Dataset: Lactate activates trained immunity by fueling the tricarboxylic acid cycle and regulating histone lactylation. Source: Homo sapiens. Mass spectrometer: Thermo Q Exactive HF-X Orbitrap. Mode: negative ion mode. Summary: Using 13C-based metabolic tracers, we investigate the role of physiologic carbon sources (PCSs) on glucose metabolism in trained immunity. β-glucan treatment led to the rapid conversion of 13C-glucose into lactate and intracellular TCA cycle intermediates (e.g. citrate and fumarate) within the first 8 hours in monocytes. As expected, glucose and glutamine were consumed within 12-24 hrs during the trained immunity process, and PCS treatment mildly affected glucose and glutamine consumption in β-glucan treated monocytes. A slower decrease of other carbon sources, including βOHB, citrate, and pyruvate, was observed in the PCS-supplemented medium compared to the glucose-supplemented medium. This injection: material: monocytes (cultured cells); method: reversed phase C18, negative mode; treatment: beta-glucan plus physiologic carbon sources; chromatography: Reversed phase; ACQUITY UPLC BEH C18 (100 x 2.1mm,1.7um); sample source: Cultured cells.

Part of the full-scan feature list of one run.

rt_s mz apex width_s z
826 278.930 1.3e4 50 -
827 145.051 1.1e4 8 -
830 208.935 9.8e4 45 -
830 76.970 1.4e4 4 -
831 112.052 1.2e5 3 -
833 94.981 1.2e5 16 -
834 154.947 1.1e5 13 -
834 99.926 2.5e4 30 -
836 111.020 3.8e4 22 -
836 145.051 1.1e4 2 -
836 75.009 1.2e5 6 -
838 145.051 1.0e4 2 -
839 112.986 6.3e4 18 -
839 124.040 5.3e4 44 -
840 146.961 7.0e4 6 -
841 75.009 1.1e5 3 -
842 94.981 1.1e5 14 -
843 76.970 1.8e4 12 -
844 75.009 1.2e5 4 -
845 88.040 2.5e4 44 -
845 154.948 9.8e4 3 -
848 122.025 5.8e4 123 -
848 240.871 1.5e5 32 -
848 112.052 1.3e5 8 -
848 75.009 1.1e5 2 -
849 140.986 4.3e4 2 -
849 75.009 1.1e5 2 -
850 154.948 9.8e4 6 -
850 140.986 4.4e4 8 -
850 111.020 3.7e4 8 -
851 94.981 1.0e5 3 -
851 76.970 1.3e4 2 -
856 112.052 1.2e5 4 -
856 154.947 9.9e4 4 -
856 94.981 1.1e5 5 -
857 154.948 8.9e4 2 -
857 76.970 1.6e4 29 -
857 112.986 6.0e4 2 -
859 112.986 6.2e4 4 -
859 102.949 2.1e4 52 -
860 146.939 6.9e4 33 -
860 112.052 1.3e5 5 -
860 140.986 4.7e4 4 -
861 146.961 6.4e4 5 -
863 146.961 5.7e4 2 -
863 96.970 4.3e4 16 -
863 112.986 5.7e4 4 -
865 112.052 1.2e5 2 -
865 94.981 1.0e5 10 -
865 154.947 9.7e4 7 -
865 146.961 5.8e4 2 -
867 88.988 5.5e4 2 -
869 112.052 1.2e5 6 -
869 94.981 1.1e5 4 -
871 187.942 7.1e4 5 -
871 75.009 1.3e5 23 -
871 88.988 6.4e4 18 -
872 112.986 6.0e4 5 -
873 122.025 5.7e4 6 -
873 112.052 1.3e5 10 -
873 154.948 9.2e4 18 -
875 75.009 1.2e5 3 -
875 146.961 6.2e4 3 -
877 187.942 7.2e4 3 -
877 111.020 3.8e4 38 -
877 75.009 1.4e5 4 -
877 208.935 8.6e4 4 -
877 116.072 2.9e4 16 -
878 145.051 9.8e3 5 -
880 122.025 5.8e4 10 -
880 240.871 1.3e5 4 -
881 240.871 9.9e4 2 -
883 112.986 6.1e4 12 -
883 140.986 4.2e4 6 -
884 75.009 1.3e5 8 -
884 94.981 9.8e4 18 -
885 112.052 1.2e5 14 -
888 76.970 1.5e4 12 -
889 102.949 2.1e4 26 -
889 75.009 1.3e5 7 -
889 88.988 6.2e4 5 -
890 94.981 1.0e5 9 -
891 154.947 8.7e4 5 -
892 140.986 4.4e4 12 -
892 130.087 4.2e4 19 -
893 146.939 8.2e4 35 1
894 145.051 1.0e4 4 -
898 154.947 9.2e4 7 -
